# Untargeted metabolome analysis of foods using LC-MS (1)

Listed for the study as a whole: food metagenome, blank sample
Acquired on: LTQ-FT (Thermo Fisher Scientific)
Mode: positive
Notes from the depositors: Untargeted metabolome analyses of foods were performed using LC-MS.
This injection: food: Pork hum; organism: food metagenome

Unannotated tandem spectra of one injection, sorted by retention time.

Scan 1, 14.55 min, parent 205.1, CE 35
m/z  intensity
177.0  100.0
187.0  25.4
193.5  20.0

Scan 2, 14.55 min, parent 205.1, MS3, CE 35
m/z  intensity
71.6  100.0

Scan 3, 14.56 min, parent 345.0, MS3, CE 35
m/z  intensity
183.0  100.0
314.7  63.1

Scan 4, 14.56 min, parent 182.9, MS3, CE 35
m/z  intensity
129.0  17.7
146.8  100.0
165.0  80.3

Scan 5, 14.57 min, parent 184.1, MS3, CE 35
m/z  intensity
147.3  60.8
148.0  100.0
165.8  80.9

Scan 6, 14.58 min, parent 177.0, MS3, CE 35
m/z  intensity
132.9  100.0
149.1  10.1
159.0  5.0

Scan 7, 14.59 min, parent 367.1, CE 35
m/z  intensity
205.0  100.0

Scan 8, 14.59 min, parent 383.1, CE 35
m/z  intensity
187.0  4.5
191.3  12.0
201.1  19.5
205.1  28.1
245.3  7.2
267.0  7.2
285.0  13.0
291.0  22.5
291.8  8.1
293.0  100.0
321.1  7.3
323.0  25.4
335.2  7.2
365.1  32.4
366.3  4.9

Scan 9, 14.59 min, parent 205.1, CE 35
m/z  intensity
81.3  8.2
140.7  20.5
146.0  19.8
149.0  25.6
176.9  63.1
187.0  100.0

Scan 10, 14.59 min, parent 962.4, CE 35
m/z  intensity
325.1  8.5
344.8  29.2
486.8  48.2
507.1  99.0
560.2  9.4
618.0  8.8
649.2  18.0
668.8  100.0
669.4  35.5
828.0  22.3
831.1  61.7
847.7  20.1
914.2  26.9

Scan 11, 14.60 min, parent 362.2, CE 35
m/z  intensity
144.9  9.6
182.8  13.6
199.1  6.1
200.2  4.2
214.9  4.5
229.1  37.8
264.0  29.8
272.0  4.2
281.4  15.1
286.3  4.7
309.2  4.5
326.2  16.1
343.6  9.1
344.2  60.0
344.9  100.0
353.9  14.4

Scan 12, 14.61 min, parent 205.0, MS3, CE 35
m/z  intensity
54.8  100.0
74.0  21.1

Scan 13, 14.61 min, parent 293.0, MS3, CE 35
m/z  intensity
265.0  100.0

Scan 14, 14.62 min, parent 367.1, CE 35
m/z  intensity
205.0  100.0

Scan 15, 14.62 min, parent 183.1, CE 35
m/z  intensity
128.9  11.3
146.8  52.7
164.9  100.0

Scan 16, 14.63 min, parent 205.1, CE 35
m/z  intensity
123.1  7.5
133.9  10.0
143.9  15.3
144.9  4.5
162.2  30.9
177.0  100.0
187.0  67.4
188.1  16.6

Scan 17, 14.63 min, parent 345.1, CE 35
m/z  intensity
129.1  8.1
133.0  5.0
146.7  7.2
183.1  100.0
185.3  19.8
196.8  6.0
198.7  4.1
213.1  22.4
230.0  12.5
231.1  8.8
244.2  22.6
272.8  4.5
287.2  22.3
294.8  12.3
309.0  6.4
313.4  6.0
327.1  31.3

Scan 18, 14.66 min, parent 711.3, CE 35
m/z  intensity
367.2  100.0

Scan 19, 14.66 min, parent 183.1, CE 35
m/z  intensity
129.0  9.8
146.8  48.9
164.9  100.0

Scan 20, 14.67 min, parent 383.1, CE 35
m/z  intensity
137.3  7.5
166.1  7.6
183.1  6.4
200.9  6.6
205.0  50.7
212.8  10.6
214.0  6.4
229.0  10.7
242.3  10.8
250.2  14.4
254.9  13.8
259.2  12.3
263.2  15.6
269.0  6.5
284.9  12.5
291.9  28.9
293.0  100.0
311.1  30.2
321.2  6.5
323.1  56.4
334.8  25.4
337.0  8.1
339.0  6.3
347.0  37.9
364.7  24.6
366.1  9.9
373.8  10.0
374.7  17.0

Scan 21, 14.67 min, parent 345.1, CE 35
m/z  intensity
119.2  6.1
158.8  6.8
165.1  9.2
183.1  100.0
185.2  6.1
191.9  5.8
213.1  21.0
229.1  6.2
271.2  13.7
282.1  4.9
285.2  9.1
287.1  35.0
298.9  5.5
301.5  6.3
309.2  5.5
316.4  4.8
322.2  10.3
326.1  7.0
327.3  65.3
328.2  5.9
336.3  6.9

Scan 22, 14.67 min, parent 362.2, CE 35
m/z  intensity
132.1  8.6
183.2  26.3
200.0  8.7
201.0  4.7
215.3  21.8
229.1  33.6
246.3  13.3
264.1  24.2
272.2  13.6
273.0  4.2
281.9  9.4
318.4  11.1
326.0  8.6
344.2  67.4
345.0  100.0

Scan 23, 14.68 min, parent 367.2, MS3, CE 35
m/z  intensity
205.0  100.0

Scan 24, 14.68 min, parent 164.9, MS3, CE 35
m/z  intensity
128.9  22.7
146.8  100.0

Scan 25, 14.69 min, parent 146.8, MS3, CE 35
m/z  intensity
65.3  7.0
68.9  100.0
103.2  4.5
110.9  7.3
129.2  36.6

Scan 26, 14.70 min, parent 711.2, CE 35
m/z  intensity
367.3  100.0
579.9  6.5
636.8  4.6

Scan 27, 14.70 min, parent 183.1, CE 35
m/z  intensity
129.0  9.9
146.9  51.7
164.9  100.0

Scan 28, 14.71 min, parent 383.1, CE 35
m/z  intensity
113.4  10.2
120.9  7.7
157.8  7.0
187.3  9.7
200.8  6.9
203.1  12.6
205.1  95.5
221.1  10.7
251.2  4.8
258.3  8.7
277.0  4.4
284.5  4.3
292.9  100.0
303.0  11.6
310.2  8.9
323.0  60.4
324.7  5.8
325.4  6.0
326.2  6.0
335.1  13.2
339.3  9.9
344.6  7.3
347.1  13.3
362.7  31.0
365.2  50.4

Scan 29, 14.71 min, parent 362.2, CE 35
m/z  intensity
150.0  4.0
183.0  23.7
199.8  5.9
229.0  24.9
257.3  6.4
264.3  15.5
281.4  5.6
303.5  5.7
313.6  5.8
315.5  4.2
316.5  5.5
326.3  4.1
340.3  4.3
344.3  14.2
345.0  100.0

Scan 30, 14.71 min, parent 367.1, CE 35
m/z  intensity
205.0  100.0
206.1  48.4

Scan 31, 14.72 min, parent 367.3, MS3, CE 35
m/z  intensity
143.0  39.6
205.1  100.0
349.3  40.4

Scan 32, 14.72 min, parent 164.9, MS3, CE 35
m/z  intensity
129.0  40.4
146.9  100.0

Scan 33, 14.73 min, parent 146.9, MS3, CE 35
m/z  intensity
68.9  100.0
103.0  11.5
129.0  10.0

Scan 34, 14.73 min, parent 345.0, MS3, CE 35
m/z  intensity
182.6  84.2
299.1  100.0

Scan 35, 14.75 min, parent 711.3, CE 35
m/z  intensity
367.2  100.0
549.0  4.4
623.5  12.4
693.4  7.0

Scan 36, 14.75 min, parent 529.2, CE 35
m/z  intensity
205.1  6.3
347.2  33.3
367.2  100.0
368.3  8.9

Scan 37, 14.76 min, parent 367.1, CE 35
m/z  intensity
205.0  100.0
206.1  41.1

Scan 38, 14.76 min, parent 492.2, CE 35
m/z  intensity
148.0  100.0
330.1  26.4
338.8  6.4
367.2  8.1
443.4  8.8
474.1  12.1
483.3  9.4

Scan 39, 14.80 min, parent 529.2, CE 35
m/z  intensity
205.0  4.7
347.1  41.5
367.2  100.0
368.3  8.6

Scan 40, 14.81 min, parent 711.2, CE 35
m/z  intensity
367.2  100.0
368.2  30.0
580.9  4.2
583.4  5.2
613.9  4.8
668.3  5.5
676.1  5.6

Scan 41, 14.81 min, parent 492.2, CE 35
m/z  intensity
148.0  100.0
183.1  25.7
201.1  11.9
305.3  4.6
309.8  16.3
324.1  5.9
330.3  95.0
367.2  33.2
377.2  11.3
379.2  7.4
399.2  15.0
433.1  4.4
455.5  5.7
456.3  8.4
474.2  7.6
482.6  8.3

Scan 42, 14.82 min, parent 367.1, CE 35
m/z  intensity
205.0  100.0
206.1  44.5

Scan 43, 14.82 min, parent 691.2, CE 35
m/z  intensity
347.2  9.8
367.3  28.4
509.3  49.4
528.7  14.2
529.4  100.0
530.4  11.6
540.0  7.1

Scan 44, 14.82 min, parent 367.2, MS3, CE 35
m/z  intensity
205.0  100.0
206.1  4.8

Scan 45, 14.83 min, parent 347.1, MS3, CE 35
m/z  intensity
118.8  17.9
165.1  28.5
185.1  100.0

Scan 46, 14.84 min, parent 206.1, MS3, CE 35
m/z  intensity
50.3  100.0

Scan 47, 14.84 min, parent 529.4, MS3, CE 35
m/z  intensity
347.1  33.4
367.2  100.0

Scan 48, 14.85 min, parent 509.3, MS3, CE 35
m/z  intensity
164.9  6.8
347.1  100.0
348.0  9.0

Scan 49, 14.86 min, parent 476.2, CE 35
m/z  intensity
146.9  4.6
164.9  13.3
182.9  100.0
344.8  31.0
386.1  4.3

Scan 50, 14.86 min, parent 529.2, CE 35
m/z  intensity
347.2  27.9
367.1  100.0
368.2  7.0

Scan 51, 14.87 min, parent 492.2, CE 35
m/z  intensity
148.0  100.0
183.2  7.1
330.1  30.2
359.2  8.8
367.0  13.9
422.3  8.9
456.0  7.0
474.1  23.1
483.5  14.2
